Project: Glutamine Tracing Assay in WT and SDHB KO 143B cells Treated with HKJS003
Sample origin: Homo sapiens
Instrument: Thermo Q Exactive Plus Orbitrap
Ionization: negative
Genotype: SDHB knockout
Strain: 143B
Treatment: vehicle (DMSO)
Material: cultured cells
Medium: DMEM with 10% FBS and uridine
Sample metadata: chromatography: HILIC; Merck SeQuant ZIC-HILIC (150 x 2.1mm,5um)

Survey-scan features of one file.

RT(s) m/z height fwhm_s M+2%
4 214.073 1.7e5 10 -
4 156.056 1.5e5 10 -
4 89.013 1.5e5 10 -
4 159.030 1.4e5 10 -
4 117.020 1.2e5 7 -
4 243.100 9.5e4 6 -
4 158.035 8.9e4 10 -
9 183.010 6.0e4 29 -
14 117.019 8.0e4 7 -
15 136.051 3.8e5 10 -
17 117.020 7.5e4 4 -
17 179.057 6.9e4 57 -
17 203.057 5.8e4 19 -
23 119.043 5.0e4 10 -
25 76.969 3.7e5 7 -
25 255.101 5.6e4 11 -
27 117.019 1.1e5 12 -
27 100.998 8.3e4 6 -
27 115.014 7.5e4 34 -
27 193.073 6.2e4 19 -
27 84.019 5.5e4 12 -
27 149.054 5.2e4 10 -
27 97.003 5.1e4 12 -
27 154.061 5.0e4 19 -
28 142.040 9.2e4 19 -
28 147.030 9.1e4 7 -
28 199.062 7.5e4 7 -
30 155.035 1.2e5 7 -
30 237.089 1.1e5 7 -
30 211.073 9.2e4 25 -
30 182.046 9.0e4 6 -
30 169.051 8.2e4 25 -
30 115.029 7.6e4 7 -
30 226.073 7.1e4 7 -
30 240.089 6.6e4 6 -
30 257.117 6.2e4 3 -
30 229.084 6.2e4 7 -
30 131.043 5.8e4 20 -
30 215.093 5.1e4 6 -
33 76.969 3.9e5 41 -
33 173.118 5.6e4 107 -
33 106.048 5.3e4 12 -
34 89.023 4.3e5 15 -
36 136.051 4.3e5 9 -
36 94.040 5.9e4 16 -
39 111.044 5.6e4 54 -
39 182.046 5.0e4 9 -
42 149.035 5.3e4 36 -
44 223.074 6.0e4 5 -
47 89.023 3.8e5 6 -
47 199.073 5.9e4 18 -
47 72.992 5.6e4 36 -
47 176.057 5.6e4 23 -
47 96.044 5.0e4 18 -
49 113.060 5.2e4 82 -
49 180.077 5.2e4 32 -
52 93.016 5.8e4 12 -
53 197.082 5.3e4 9 -
55 121.059 5.6e4 15 -
55 126.055 5.2e4 50 -
55 145.086 5.2e4 82 -
55 79.029 5.1e4 18 -
56 104.024 7.8e4 7 -
58 159.030 7.1e4 7 -
62 255.100 5.1e4 6 -
63 136.051 3.9e5 12 -
63 76.003 2.9e5 6 -
63 115.014 8.0e4 10 -
63 117.019 7.7e4 26 -
63 205.073 7.1e4 26 -
63 211.073 6.8e4 9 -
63 169.051 6.4e4 7 -
63 177.041 5.6e4 18 -
63 115.029 5.5e4 13 -
63 143.035 5.4e4 9 -
63 203.057 5.3e4 32 -
63 182.046 5.2e4 7 -
63 176.057 5.1e4 7 -
68 89.023 4.3e5 20 -
68 124.039 5.3e4 74 -
68 255.101 5.2e4 4 -
69 129.055 2.5e5 39 -
72 243.899 9.1e4 48 -
74 115.039 3.5e5 9 -
77 136.051 2.4e5 10 -
82 228.932 6.8e4 48 -
87 76.987 1.1e5 16 -
87 117.019 7.5e4 15 -
87 126.019 5.7e4 95 -
90 72.008 5.4e4 57 -
90 213.149 5.3e4 48 -
93 71.013 6.2e4 107 -
96 117.019 9.3e4 6 -
96 109.003 6.7e4 10 -
96 130.094 5.7e4 23 -
97 155.035 7.2e4 12 -
97 176.046 6.8e4 20 -
97 199.062 6.1e4 20 -
97 187.097 6.0e4 61 -
97 203.057 5.9e4 29 -
97 149.035 5.7e4 19 -
97 188.093 5.6e4 38 -
97 201.089 5.6e4 12 -
97 115.029 5.4e4 16 -
97 141.030 5.4e4 20 -
97 159.102 5.0e4 82 -
98 104.024 8.6e4 29 -
98 97.003 6.1e4 19 -
98 179.057 5.9e4 18 -
98 176.057 5.5e4 10 -
98 199.073 5.4e4 32 -
98 84.019 5.1e4 31 -
100 76.003 2.1e5 32 -
100 177.041 6.7e4 26 -
101 117.020 8.5e4 9 -
101 193.072 5.8e4 15 -
103 89.013 1.3e5 20 -
103 107.037 1.0e5 31 -
103 122.071 7.8e4 19 -
103 169.051 7.5e4 37 -
103 172.070 7.0e4 18 -
103 205.073 6.8e4 29 -
103 142.050 6.1e4 25 -
103 172.051 5.9e4 12 -
103 149.054 5.2e4 19 -
104 153.091 5.6e4 85 -
104 195.905 5.5e4 12 -
104 103.998 5.3e4 45 -
104 169.086 5.1e4 42 -
107 185.046 5.4e4 22 -
110 137.966 5.5e4 13 -
113 745.504 3.4e5 9 -
113 793.504 2.1e5 9 -
113 771.520 1.8e5 9 -
113 865.505 1.7e5 7 -
113 719.488 1.6e5 9 -
113 797.534 7.9e4 6 -
113 791.488 7.7e4 6 -
113 463.266 5.3e4 6 -
113 465.305 3.7e5 7 -
113 325.168 9.5e4 12 -
115 746.512 2.7e5 14 -
115 707.525 2.7e5 9 -
115 834.530 2.3e5 7 -
115 489.278 2.1e5 8 9
115 857.520 2.1e5 9 -
115 273.128 2.1e5 7 -
115 417.211 1.4e5 11 -
115 307.195 1.2e5 8 -
115 721.504 1.2e5 7 -
115 909.551 9.6e4 6 -
115 425.258 9.6e4 6 -
115 795.518 8.9e4 7 -
115 769.503 7.2e4 6 -
115 475.290 7.2e4 10 -
115 395.247 6.7e4 9 -
115 381.232 1.2e5 9 -
115 441.253 9.0e4 9 -
115 321.211 6.1e4 9 -
116 760.516 4.3e5 9 36
116 786.532 4.3e5 7 -
116 421.227 3.5e5 10 -
116 835.535 2.7e5 9 -
116 365.343 1.9e5 7 -
116 833.521 1.9e5 9 -
116 859.534 1.7e5 7 -
116 393.769 1.6e5 6 -
116 379.753 1.6e5 4 -
116 738.509 1.2e5 9 -
116 758.499 1.1e5 7 -
116 812.547 8.6e4 6 -
116 339.327 8.4e4 9 -
116 325.169 7.7e4 9 -
116 299.159 7.3e4 12 -
116 264.100 5.3e4 6 -
116 808.512 5.2e4 6 -
116 353.201 3.5e5 7 11
116 311.296 2.0e5 9 -
116 397.227 1.8e5 7 -
116 337.206 1.7e5 8 -
116 390.269 1.5e5 7 -
116 279.164 1.4e5 7 -
116 392.762 1.2e5 7 -
116 335.190 8.7e4 9 -
116 328.184 8.0e4 11 -
116 367.358 7.7e4 10 -
116 229.084 7.2e4 6 -
116 223.074 7.0e4 8 -
116 486.342 7.0e4 7 -
116 485.280 6.3e4 12 -
116 311.188 5.1e4 19 -
117 198.078 4.1e5 17 -
117 144.056 4.0e5 20 -
117 764.526 3.7e5 7 -
117 189.078 3.5e5 20 -
117 388.253 3.4e5 8 -
117 173.083 3.4e5 20 -
117 149.046 3.0e5 20 -
117 187.062 3.0e5 7 -
117 96.055 2.5e5 7 -
